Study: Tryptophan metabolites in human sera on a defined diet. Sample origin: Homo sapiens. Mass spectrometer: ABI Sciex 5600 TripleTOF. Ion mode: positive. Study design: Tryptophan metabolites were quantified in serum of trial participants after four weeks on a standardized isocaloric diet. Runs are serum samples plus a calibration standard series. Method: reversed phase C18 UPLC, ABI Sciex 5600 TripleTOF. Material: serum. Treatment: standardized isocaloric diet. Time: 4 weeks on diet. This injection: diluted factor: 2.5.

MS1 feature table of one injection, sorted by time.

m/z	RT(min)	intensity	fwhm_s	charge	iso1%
389.296	9.85	1.7e2	18	-	-
247.156	9.85	1.0e2	18	-	-
369.229	9.89	4.5e2	14	-	-
305.169	9.89	4.3e2	14	-	-
139.124	9.89	4.3e2	23	-	-
200.094	9.89	7.8e1	48	-	-
351.344	9.89	7.7e1	41	-	-
281.167	9.93	2.7e2	16	-	-
207.123	9.93	1.5e2	25	-	-
336.165	9.93	1.3e2	60	-	-
204.156	9.93	1.0e2	18	-	-
351.218	9.93	1.0e2	30	-	-
172.116	9.93	9.6e1	16	-	-
143.119	9.93	6.8e1	14	-	-
269.202	9.97	2.8e2	18	-	-
331.246	9.97	2.7e2	28	-	-
143.048	9.97	5.1e1	23	-	-
73.949	9.97	4.5e1	18	-	-
153.105	10.01	6.3e2	9	-	-
157.137	10.01	6.0e2	7	-	-
171.117	10.01	5.7e2	14	-	-
98.969	10.01	5.6e2	23	-	-
263.153	10.01	4.5e2	11	-	-
371.357	10.01	3.9e2	14	-	-
97.108	10.01	3.7e2	7	-	-
107.094	10.01	3.1e2	14	-	-
353.234	10.01	2.1e2	14	-	-
172.994	10.01	1.8e2	18	-	-
81.075	10.01	1.7e2	14	-	-
384.345	10.01	1.7e2	14	-	-
327.115	10.01	1.7e2	37	-	-
211.154	10.01	1.4e2	37	-	-
363.264	10.01	1.4e2	9	-	-
93.077	10.01	1.3e2	11	-	-
349.219	10.01	1.3e2	28	-	-
166.103	10.01	1.3e2	16	-	-
271.291	10.01	1.2e2	18	-	-
163.090	10.01	1.2e2	39	-	-
433.326	10.01	1.1e2	11	-	-
279.151	10.01	1.0e2	9	-	-
158.169	10.01	9.2e1	51	-	-
84.951	10.01	5.6e1	18	-	-
181.140	10.04	4.1e2	14	-	-
315.214	10.04	4.0e2	18	-	-
355.212	10.04	4.0e2	21	-	-
275.193	10.04	2.3e2	9	-	-
69.998	10.04	1.8e2	23	-	-
97.072	10.04	1.6e2	16	-	-
367.340	10.04	1.0e2	41	-	-
70.996	10.04	8.2e1	103	-	-
154.981	10.04	6.7e1	18	-	-
139.087	10.04	6.5e1	28	-	-
206.105	10.04	6.3e1	16	-	-
199.152	10.08	4.6e2	14	-	-
136.074	10.08	3.8e2	16	-	-
329.229	10.08	3.1e2	11	-	-
99.052	10.08	1.9e2	14	-	-
138.067	10.08	1.7e2	16	-	-
74.065	10.08	7.2e1	51	-	-
125.976	10.12	1.1e2	71	-	-
199.114	10.12	9.9e1	16	-	-
235.119	10.12	9.1e1	23	-	-
85.001	10.12	7.3e1	41	-	-
239.114	10.16	3.3e2	48	-	-
186.240	10.16	1.2e2	14	-	-
167.124	10.16	9.6e1	37	-	-
138.992	10.16	8.4e1	37	-	-
132.973	10.16	6.8e1	28	-	-
133.040	10.16	5.6e1	23	-	-
172.149	10.20	3.1e2	18	-	-
329.233	10.20	2.1e2	18	-	-
477.357	10.20	9.1e1	18	-	-
256.287	10.20	6.4e1	14	-	-
53.847	10.27	1.0e2	76	-	-
193.141	10.31	5.6e2	9	-	-
126.972	10.31	4.9e2	21	-	-
229.167	10.31	4.7e2	14	-	-
220.134	10.31	4.7e2	16	-	-
340.289	10.31	4.5e2	16	-	-
217.127	10.31	4.5e2	108	-	-
186.974	10.31	4.1e2	14	-	-
373.260	10.31	4.1e2	7	-	-
145.943	10.31	3.8e2	41	-	-
107.095	10.31	3.4e2	11	-	-
305.191	10.31	3.4e2	28	-	-
195.156	10.31	3.3e2	9	-	-
355.212	10.31	3.0e2	9	-	-
293.204	10.31	2.8e2	18	-	-
375.277	10.31	2.7e2	18	-	-
159.978	10.31	2.6e2	23	-	-
129.079	10.31	2.6e2	9	-	-
182.980	10.31	2.5e2	11	-	-
91.061	10.31	2.0e2	25	-	-
291.188	10.31	2.0e2	30	-	-
341.285	10.31	2.0e2	16	-	-
97.961	10.31	1.9e2	9	-	-
354.317	10.31	1.8e2	11	-	-
385.228	10.31	1.6e2	14	-	-
310.269	10.31	1.6e2	37	-	-
147.129	10.31	1.4e2	30	-	-
